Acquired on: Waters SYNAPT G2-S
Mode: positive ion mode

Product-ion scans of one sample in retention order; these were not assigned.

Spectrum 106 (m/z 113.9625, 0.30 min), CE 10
{59.8180, 100%}; {90.6018, 100%}; {77.1452, 94%}; {103.0801, 94%}; {66.8727, 88%}; {104.6667, 88%}

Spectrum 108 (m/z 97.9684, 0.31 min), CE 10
{65.7640, 100%}

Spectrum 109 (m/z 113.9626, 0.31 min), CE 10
{63.3181, 100%}; {112.3888, 68%}; {68.9011, 64%}; {71.3512, 60%}; {74.4439, 60%}; {81.8462, 60%}; {51.6903, 56%}; {71.9806, 56%}; {77.7988, 56%}; {97.1437, 56%}

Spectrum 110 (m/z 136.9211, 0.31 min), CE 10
{70.4675, 100%}; {95.7657, 80%}; {105.1828, 75%}; {121.0112, 75%}; {60.5690, 74%}; {110.3000, 70%}

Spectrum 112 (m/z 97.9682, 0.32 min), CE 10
{52.8771, 100%}; {63.9008, 94%}; {77.6524, 88%}; {88.7887, 88%}

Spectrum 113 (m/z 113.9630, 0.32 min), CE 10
{56.4442, 100%}; {57.7817, 88%}; {67.4788, 88%}; {69.8784, 88%}; {87.9034, 88%}; {72.2719, 86%}; {55.6555, 82%}; {91.7098, 82%}

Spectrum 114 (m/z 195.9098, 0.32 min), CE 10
{181.9827, 100%}; {138.9457, 83%}; {138.9509, 83%}; {71.8841, 46%}; {157.1740, 40%}; {176.9082, 40%}; {69.0972, 38%}; {109.8518, 35%}

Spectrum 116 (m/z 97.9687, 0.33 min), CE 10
{75.1562, 100%}; {91.8773, 84%}; {73.4322, 79%}; {92.4606, 79%}; {94.7844, 79%}; {59.2691, 74%}; {73.4210, 74%}; {82.7373, 74%}; {87.5227, 74%}

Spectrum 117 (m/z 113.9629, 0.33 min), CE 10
{113.9651, 100%}; {64.3032, 71%}; {67.1578, 71%}; {78.5014, 71%}; {69.9499, 67%}

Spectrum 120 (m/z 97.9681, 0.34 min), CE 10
{52.8135, 100%}; {58.6841, 100%}; {59.7943, 100%}; {66.9174, 100%}; {75.9002, 100%}

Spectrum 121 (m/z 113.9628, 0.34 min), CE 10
{69.2651, 100%}

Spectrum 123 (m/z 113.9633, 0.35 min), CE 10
{75.6814, 100%}; {107.2202, 94%}; {63.3827, 88%}; {78.5214, 88%}; {88.0920, 88%}; {96.3880, 88%}

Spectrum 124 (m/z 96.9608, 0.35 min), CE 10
{75.8211, 100%}; {66.9591, 79%}; {72.0446, 74%}; {73.7415, 74%}; {82.0518, 74%}

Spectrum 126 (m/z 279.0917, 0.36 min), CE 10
{279.0880, 100%}; {201.0449, 48%}; {279.0955, 34%}; {183.0364, 11%}; {165.0473, 10%}

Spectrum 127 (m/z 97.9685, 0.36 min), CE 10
{72.2209, 100%}; {83.0013, 89%}; {56.8798, 83%}; {60.8807, 83%}; {69.7935, 83%}; {70.2897, 83%}; {84.0676, 83%}; {75.2106, 81%}; {69.8112, 81%}

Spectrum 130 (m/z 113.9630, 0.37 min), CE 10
{65.0879, 100%}; {54.5392, 96%}; {108.1553, 96%}; {109.9579, 96%}; {103.5096, 89%}

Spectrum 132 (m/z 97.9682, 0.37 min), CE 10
{77.6986, 100%}; {89.2011, 93%}

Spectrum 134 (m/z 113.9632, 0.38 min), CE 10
{52.5724, 100%}; {80.0275, 96%}; {111.4483, 84%}; {75.4687, 79%}; {86.8606, 79%}

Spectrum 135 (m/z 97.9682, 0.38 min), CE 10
{65.7077, 100%}; {70.4182, 61%}; {74.9002, 57%}; {91.8317, 52%}; {63.7934, 48%}; {68.6043, 48%}; {56.8042, 47%}; {53.6090, 45%}; {65.5329, 45%}

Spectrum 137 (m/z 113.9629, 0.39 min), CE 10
{62.3370, 100%}; {70.6697, 100%}; {106.7192, 100%}; {65.1996, 88%}; {68.2442, 88%}; {79.7130, 82%}

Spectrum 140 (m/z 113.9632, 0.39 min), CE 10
{89.9923, 100%}; {78.6051, 77%}; {59.6991, 68%}; {65.3953, 68%}; {108.7892, 64%}

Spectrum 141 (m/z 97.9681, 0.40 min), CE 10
{75.1122, 100%}; {87.1062, 84%}; {88.5723, 79%}; {51.0044, 74%}; {63.4680, 74%}; {66.9264, 74%}; {71.8722, 74%}

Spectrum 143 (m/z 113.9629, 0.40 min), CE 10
{62.8246, 100%}; {100.5226, 62%}; {111.7924, 62%}; {96.8187, 58%}; {59.0446, 54%}; {69.8659, 54%}; {71.7230, 54%}; {76.9462, 54%}

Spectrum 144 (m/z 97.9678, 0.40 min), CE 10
{56.4573, 100%}; {62.1733, 93%}; {68.3255, 93%}; {72.6990, 93%}; {74.0590, 93%}

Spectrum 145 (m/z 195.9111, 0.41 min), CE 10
{136.9209, 100%}; {77.0738, 94%}; {105.1065, 89%}; {109.0002, 79%}; {175.9728, 74%}

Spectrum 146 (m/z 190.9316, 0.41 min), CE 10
{64.4301, 100%}; {98.3081, 93%}; {136.8042, 93%}

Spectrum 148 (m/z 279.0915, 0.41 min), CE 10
{279.0897, 100%}; {201.0423, 72%}; {178.7805, 24%}; {149.1052, 18%}; {141.9006, 16%}; {70.9295, 15%}

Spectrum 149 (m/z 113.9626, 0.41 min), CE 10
{54.1303, 100%}; {86.8078, 100%}; {97.9307, 100%}; {104.9820, 100%}; {71.5786, 99%}

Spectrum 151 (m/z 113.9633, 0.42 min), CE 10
{81.8085, 100%}; {51.8114, 93%}; {54.5371, 93%}; {68.4465, 93%}; {69.1108, 93%}; {77.1813, 93%}; {94.3700, 93%}

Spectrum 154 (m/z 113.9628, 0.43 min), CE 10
{56.9972, 100%}; {87.1102, 100%}; {87.8723, 100%}; {103.0421, 93%}

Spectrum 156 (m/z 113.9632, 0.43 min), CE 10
{77.8114, 100%}; {65.2536, 94%}; {75.1323, 94%}; {65.0544, 88%}

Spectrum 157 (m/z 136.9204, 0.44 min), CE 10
{118.0556, 100%}; {110.2656, 95%}; {82.6269, 88%}; {61.1419, 75%}; {68.4230, 75%}; {72.1524, 75%}; {84.5168, 73%}; {55.5594, 70%}; {83.9032, 70%}; {128.0670, 70%}

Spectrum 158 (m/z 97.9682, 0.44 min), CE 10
{67.8907, 100%}; {63.2115, 93%}; {69.2444, 93%}

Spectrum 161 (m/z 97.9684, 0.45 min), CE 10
{73.1519, 100%}; {80.9441, 84%}; {73.4958, 82%}; {73.1422, 74%}; {74.8312, 74%}

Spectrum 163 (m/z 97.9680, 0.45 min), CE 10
{64.2040, 100%}; {60.2882, 94%}; {87.9507, 94%}; {78.0496, 88%}

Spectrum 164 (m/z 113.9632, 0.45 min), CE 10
{63.8652, 100%}; {50.5979, 94%}; {87.9506, 94%}; {69.2097, 91%}; {97.7218, 88%}

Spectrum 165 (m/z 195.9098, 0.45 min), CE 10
{159.9824, 100%}; {55.9337, 70%}; {61.9580, 65%}; {78.8825, 59%}

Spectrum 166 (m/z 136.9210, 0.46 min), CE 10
{98.9604, 100%}; {96.9586, 24%}; {59.4913, 23%}; {76.2701, 23%}; {85.6991, 21%}; {72.7046, 20%}; {85.9980, 20%}; {100.8202, 20%}; {124.6255, 20%}

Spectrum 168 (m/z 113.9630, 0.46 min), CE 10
{106.1834, 100%}; {66.6610, 86%}; {92.8815, 86%}; {95.2425, 82%}

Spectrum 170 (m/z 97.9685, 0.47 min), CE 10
{80.0177, 100%}; {76.7504, 94%}; {67.2495, 82%}; {69.5703, 82%}

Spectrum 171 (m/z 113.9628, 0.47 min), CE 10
{50.4985, 100%}; {113.9609, 100%}; {61.1795, 75%}; {92.1103, 75%}; {102.3689, 75%}; {93.6760, 70%}

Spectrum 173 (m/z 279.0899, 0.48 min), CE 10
{201.0450, 100%}; {171.0345, 59%}; {240.9209, 55%}; {279.0915, 32%}; {79.0611, 26%}; {229.1855, 24%}

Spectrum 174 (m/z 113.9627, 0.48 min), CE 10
{79.6616, 100%}; {100.5829, 100%}; {109.1144, 100%}; {109.8849, 93%}

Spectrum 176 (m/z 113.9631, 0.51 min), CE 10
{58.3161, 100%}; {75.1101, 100%}; {74.5838, 93%}; {90.2070, 93%}

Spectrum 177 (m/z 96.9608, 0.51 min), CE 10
{53.2671, 100%}; {65.1583, 88%}; {73.9575, 88%}; {55.4340, 82%}; {85.8978, 82%}

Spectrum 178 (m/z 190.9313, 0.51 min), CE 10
{108.3638, 100%}; {152.8997, 76%}; {121.9853, 45%}; {132.9050, 39%}

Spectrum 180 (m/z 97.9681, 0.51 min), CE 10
{64.3337, 100%}; {79.5925, 100%}; {62.6152, 93%}; {94.8622, 93%}

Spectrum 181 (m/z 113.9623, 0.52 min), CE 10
{71.0856, 100%}; {50.6955, 81%}; {65.3526, 76%}; {66.0576, 76%}; {51.8271, 71%}; {68.7380, 67%}; {77.3734, 67%}

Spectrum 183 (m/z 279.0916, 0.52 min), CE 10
{279.0898, 100%}; {208.1168, 54%}; {173.0474, 25%}; {171.0339, 24%}; {201.0431, 18%}; {205.8673, 18%}; {178.8905, 18%}; {208.0208, 16%}; {218.8628, 13%}; {259.2275, 12%}; {126.0814, 9%}; {51.0294, 9%}; {118.0319, 9%}; {201.0506, 7%}; {171.0402, 4%}

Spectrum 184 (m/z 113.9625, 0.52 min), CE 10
{92.9698, 100%}; {53.3740, 64%}; {67.3445, 64%}; {111.9610, 64%}

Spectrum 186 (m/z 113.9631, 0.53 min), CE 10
{58.5065, 100%}; {93.8523, 100%}; {58.9791, 93%}

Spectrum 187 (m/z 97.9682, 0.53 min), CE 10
{78.1848, 100%}; {70.5558, 76%}; {80.2051, 71%}; {59.7537, 67%}

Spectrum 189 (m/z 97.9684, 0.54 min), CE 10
{83.8993, 100%}; {84.5752, 100%}; {51.7079, 94%}; {69.5852, 94%}; {91.4194, 94%}

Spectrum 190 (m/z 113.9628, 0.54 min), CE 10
{56.5049, 100%}; {95.7344, 100%}; {78.4397, 100%}; {72.4653, 93%}; {105.8686, 93%}

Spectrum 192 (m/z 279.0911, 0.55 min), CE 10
{279.0879, 100%}; {201.0473, 73%}; {154.0770, 45%}; {201.0424, 43%}; {140.0015, 32%}; {173.0497, 28%}; {170.8660, 19%}; {82.0023, 15%}; {195.9163, 15%}

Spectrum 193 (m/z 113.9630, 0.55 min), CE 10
{54.8085, 100%}; {59.3136, 98%}; {53.9841, 83%}; {69.5487, 83%}; {71.2043, 83%}; {104.5293, 83%}; {81.1418, 78%}; {86.4323, 78%}; {95.5755, 78%}

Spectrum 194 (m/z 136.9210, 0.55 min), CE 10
{67.6102, 100%}; {75.4725, 86%}; {106.6528, 86%}; {110.1099, 86%}; {72.4192, 85%}; {76.9184, 80%}; {122.1253, 80%}; {122.6620, 80%}

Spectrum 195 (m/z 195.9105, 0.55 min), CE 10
{156.9566, 100%}; {138.9515, 96%}; {83.9573, 68%}; {127.9979, 64%}; {125.8314, 60%}; {187.0675, 60%}; {71.0813, 56%}; {85.0743, 56%}

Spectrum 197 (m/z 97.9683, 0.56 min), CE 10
{52.6849, 100%}; {62.8512, 75%}; {55.1886, 70%}

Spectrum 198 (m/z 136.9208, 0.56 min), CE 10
{126.6095, 100%}; {65.5997, 94%}; {60.7904, 88%}; {80.6985, 82%}; {84.6274, 82%}; {117.9022, 82%}

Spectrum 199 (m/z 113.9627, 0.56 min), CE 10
{68.9537, 100%}; {75.9404, 100%}; {105.1357, 93%}

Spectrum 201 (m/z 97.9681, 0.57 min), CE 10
{73.8166, 100%}; {73.2188, 86%}; {92.6747, 86%}; {64.4441, 80%}; {64.5881, 80%}

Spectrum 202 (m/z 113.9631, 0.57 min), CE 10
{53.7139, 100%}; {56.3949, 80%}; {83.6076, 75%}; {51.0770, 70%}; {53.0958, 70%}; {71.8323, 70%}; {98.4772, 70%}
